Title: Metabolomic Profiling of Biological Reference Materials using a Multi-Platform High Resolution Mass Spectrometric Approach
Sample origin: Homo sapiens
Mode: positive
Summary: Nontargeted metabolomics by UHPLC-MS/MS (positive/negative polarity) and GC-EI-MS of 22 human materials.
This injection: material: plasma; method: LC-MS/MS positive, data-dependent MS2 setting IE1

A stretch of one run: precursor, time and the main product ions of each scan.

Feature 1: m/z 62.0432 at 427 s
60.9425/4  61.5456/4  62.0320/28  62.0369/58  62.0432/100

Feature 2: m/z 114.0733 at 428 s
55.9347/2  68.0496/2  72.0808/4  72.9371/100  73.0468/5  86.0711/2  90.9476/65  91.0573/22  108.9583/18

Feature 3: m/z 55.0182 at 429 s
51.0233/5  53.0026/44  53.0389/100  55.0182/18

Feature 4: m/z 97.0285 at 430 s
54.9379/2  55.0546/1  55.9347/100  55.9456/18  69.0336/6  71.9403/6  72.9372/1  73.9450/2  74.9375/2  88.0042/2  97.0284/20

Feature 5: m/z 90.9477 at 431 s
55.9346/3  56.9651/1  61.0107/1  62.9899/1  65.0388/3  72.9372/100  73.0468/8  79.0210/2  80.9999/1  88.0042/2  89.0020/2  90.9477/70

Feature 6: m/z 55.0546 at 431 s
51.0234/2  52.0596/1  53.0026/17  53.0389/37  55.0546/100

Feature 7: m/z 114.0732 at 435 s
55.9346/2  68.0496/2  72.0808/5  72.9371/100  73.0468/5  86.0711/1  90.9477/65  91.0573/19  108.9583/16

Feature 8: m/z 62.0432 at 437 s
57.4018/3  58.2593/3  58.9982/5  59.5214/8  62.0432/100

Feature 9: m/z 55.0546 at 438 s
51.0233/2  53.0026/18  53.0389/37  55.0545/100

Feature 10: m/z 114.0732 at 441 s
55.9346/2  68.0496/1  72.0808/3  72.9371/100  73.0468/3  90.9476/64  91.0573/14  108.9582/15

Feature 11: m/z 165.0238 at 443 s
81.8895/1  82.0526/3  116.0082/2  119.0185/100  119.0604/3  123.0438/2  137.0712/4  138.0551/2  141.9784/7  147.0553/44  148.0625/2  150.0425/8  165.0240/62

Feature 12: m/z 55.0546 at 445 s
51.0233/1  53.0026/18  53.0389/37  55.0546/100

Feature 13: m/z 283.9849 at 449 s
111.9715/100  209.9485/60

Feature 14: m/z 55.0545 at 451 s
51.0234/2  53.0025/15  53.0389/36  55.0545/100

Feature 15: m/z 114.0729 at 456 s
55.9347/1  68.0496/7  72.0808/5  72.9371/100  73.0468/7  86.0711/1  90.9476/66  91.0573/26  108.9583/17

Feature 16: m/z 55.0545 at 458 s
51.0233/2  53.0026/19  53.0389/38  55.0545/100

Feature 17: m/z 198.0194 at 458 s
71.0605/1  137.9871/100  180.0088/14  198.0195/42

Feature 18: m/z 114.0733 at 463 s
55.9347/2  68.0495/1  72.0808/3  72.9371/100  73.0467/5  86.0712/1  90.9476/63  91.0573/21  108.9583/17

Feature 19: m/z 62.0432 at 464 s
50.3101/3  58.9979/3  59.5213/11  62.0432/100

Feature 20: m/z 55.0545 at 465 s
51.0233/2  53.0026/18  53.0389/37  55.0546/100

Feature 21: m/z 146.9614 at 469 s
55.9347/25  64.9276/4  70.9579/8  72.9372/3  79.0317/2  88.9683/19  93.0526/2  105.9548/4  106.9792/5  123.9645/33  124.0148/27  128.9508/100  128.9718/3  142.0257/4  146.9614/94

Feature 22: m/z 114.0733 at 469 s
55.9347/2  68.0496/1  72.0809/4  72.9372/100  73.0468/6  86.0713/1  90.9477/67  91.0573/25  108.9583/18

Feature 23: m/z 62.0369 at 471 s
52.8331/6  53.8761/5  58.2235/6  59.5213/10  62.0369/100

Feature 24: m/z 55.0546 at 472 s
51.0233/2  53.0025/16  53.0389/38  55.0546/100

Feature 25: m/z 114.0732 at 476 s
55.9346/2  68.0496/1  72.0809/4  72.9371/100  73.0468/5  86.0715/1  90.9477/63  91.0573/23  108.9583/16

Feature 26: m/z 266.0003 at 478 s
56.0181/6  72.9371/5  152.9263/6  156.9978/10  165.9478/12  165.9923/9  177.0436/13  183.9583/100  195.9585/17  200.0126/10  202.9998/8  213.9712/6  218.0245/14  225.9681/16  227.9488/7  235.9907/7  241.0914/19  243.0118/13  243.1079/14

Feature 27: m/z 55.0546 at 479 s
51.0233/1  53.0026/18  53.0390/35  55.0546/100

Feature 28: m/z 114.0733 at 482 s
55.9345/2  68.0496/1  72.0809/4  72.9371/100  73.0468/6  86.0712/1  90.9476/63  91.0573/25  108.9583/15

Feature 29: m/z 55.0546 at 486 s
50.0276/1  53.0025/19  53.0389/36  55.0545/100

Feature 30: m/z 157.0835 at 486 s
53.9394/6  74.9375/28  77.0120/2  90.9479/3  92.9481/16  110.9585/3  113.1075/2  113.9636/3  115.9641/100  116.9718/2  119.9163/2  123.9657/4  126.9553/6  133.9507/4  133.9750/47  144.9659/7  151.9601/5  157.0836/68

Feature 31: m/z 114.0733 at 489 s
55.9346/1  68.0493/1  72.0808/4  72.9371/100  73.0468/6  86.0712/1  90.9476/63  91.0573/24  108.9582/17

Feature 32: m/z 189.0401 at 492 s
83.0217/100  121.9428/12  126.1150/10  129.0081/19  144.0439/18  153.9054/11  167.1341/13  172.0391/91  189.0410/22

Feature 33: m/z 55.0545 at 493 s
51.0233/2  53.0025/17  53.0389/37  55.0545/100

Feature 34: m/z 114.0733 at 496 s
55.9347/2  68.0496/1  72.0809/4  72.9371/100  73.0468/6  86.0713/1  90.9476/62  91.0573/27  108.9582/16

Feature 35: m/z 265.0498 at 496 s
93.8583/2  152.8262/2  174.0319/2  176.0403/2  177.0241/11  189.0430/8  190.0268/8  200.0305/2  203.0310/4  203.0528/2  212.0712/6  215.7970/2  218.0412/34  219.0234/4  221.0411/100  221.0632/3  235.0513/11  247.0400/7  265.0496/34

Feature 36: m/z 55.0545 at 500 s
51.0233/2  53.0025/17  53.0389/32  55.0545/100

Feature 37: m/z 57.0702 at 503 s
53.0025/100

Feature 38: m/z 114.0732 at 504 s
55.9346/1  68.0496/2  72.0808/5  72.9371/100  73.0468/8  86.0712/1  90.9476/63  91.0573/34  108.9582/16

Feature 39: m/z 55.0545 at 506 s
51.0233/2  53.0026/19  53.0389/40  55.0546/100

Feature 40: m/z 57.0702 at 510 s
53.0026/100  53.9977/14  55.0547/16

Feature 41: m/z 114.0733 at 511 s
55.9346/2  68.0496/1  72.0808/4  72.9371/100  73.0468/11  86.0712/1  90.9477/68  91.0573/42  93.0366/1  108.9583/17

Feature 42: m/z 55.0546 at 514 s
51.0233/1  53.0026/19  53.0389/35  55.0546/100

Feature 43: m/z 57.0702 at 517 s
53.0026/100

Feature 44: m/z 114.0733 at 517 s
55.9348/1  68.0496/2  70.0653/4  72.0808/7  72.9371/100  73.0468/10  86.0713/1  90.9477/63  91.0573/41  108.9583/17

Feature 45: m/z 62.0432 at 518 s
50.2969/4  59.5214/11  60.0220/4  62.0432/100

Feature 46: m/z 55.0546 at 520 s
51.0233/3  53.0025/18  53.0389/36  53.0665/1  55.0546/100

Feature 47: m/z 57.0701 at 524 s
53.0026/100  53.9979/26

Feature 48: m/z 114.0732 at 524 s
55.0545/1  55.9347/1  68.0496/2  69.0700/3  72.0808/5  72.9371/100  73.0468/10  79.0542/4  86.0712/1  90.9476/62  91.0573/39  96.0807/3  97.0650/2  108.9582/15

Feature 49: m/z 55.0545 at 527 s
51.0233/2  53.0026/16  53.0389/35  55.0546/100

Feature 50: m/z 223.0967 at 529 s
151.9573/6  156.0013/9  175.9286/7  207.0326/10  223.0968/100

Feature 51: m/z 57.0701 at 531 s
53.0025/100

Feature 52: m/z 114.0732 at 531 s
55.9345/2  68.0496/2  69.0700/2  71.0292/1  72.0808/6  72.9371/100  73.0468/11  86.0600/1  86.0711/1  90.9477/64  91.0573/46  93.0366/1  96.0807/1  108.9583/16

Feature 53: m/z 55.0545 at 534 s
53.0025/17  53.0389/37  55.0545/100

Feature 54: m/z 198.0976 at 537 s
70.0651/1  71.0685/1  72.0808/2  73.0842/1  91.0540/1  112.0775/1  140.0729/13  170.1364/1  198.0976/100

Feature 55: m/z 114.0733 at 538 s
55.9347/1  68.0495/2  71.0291/2  72.0808/6  72.9371/100  73.0468/13  79.0208/1  86.0714/2  90.9476/64  91.0573/51  93.0368/1  108.9583/16

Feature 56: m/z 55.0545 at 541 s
51.0232/1  53.0026/16  53.0389/37  55.0546/100

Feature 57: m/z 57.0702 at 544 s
53.0026/100  55.0546/31

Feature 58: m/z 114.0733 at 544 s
55.0545/1  55.9346/1  68.0495/2  71.0291/2  72.0808/5  72.9371/100  73.0468/13  86.0598/1  86.0712/1  90.9476/61  91.0573/53  93.0366/1  108.9582/15

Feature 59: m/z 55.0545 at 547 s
51.0232/1  53.0025/19  53.0389/39  55.0545/100

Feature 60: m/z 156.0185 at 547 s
72.9371/4  73.9375/2  87.9945/3  90.9475/4  91.9482/2  94.1331/1  105.0730/3  111.0806/2  113.9634/5  114.9649/6  129.0213/100  131.9741/4  132.9586/3  132.9762/4  134.1483/2  145.1587/2  150.9686/5  152.9968/1

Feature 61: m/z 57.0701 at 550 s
53.0025/100

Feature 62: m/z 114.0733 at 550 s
55.9346/1  68.0497/2  69.0699/2  70.0652/1  71.0291/1  72.0808/5  72.9371/100  73.0468/14  86.0599/1  86.0712/1  90.9477/61  91.0573/54  93.0366/1  108.9582/17

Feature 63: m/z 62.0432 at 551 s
59.1117/4  59.5213/12  62.0433/100
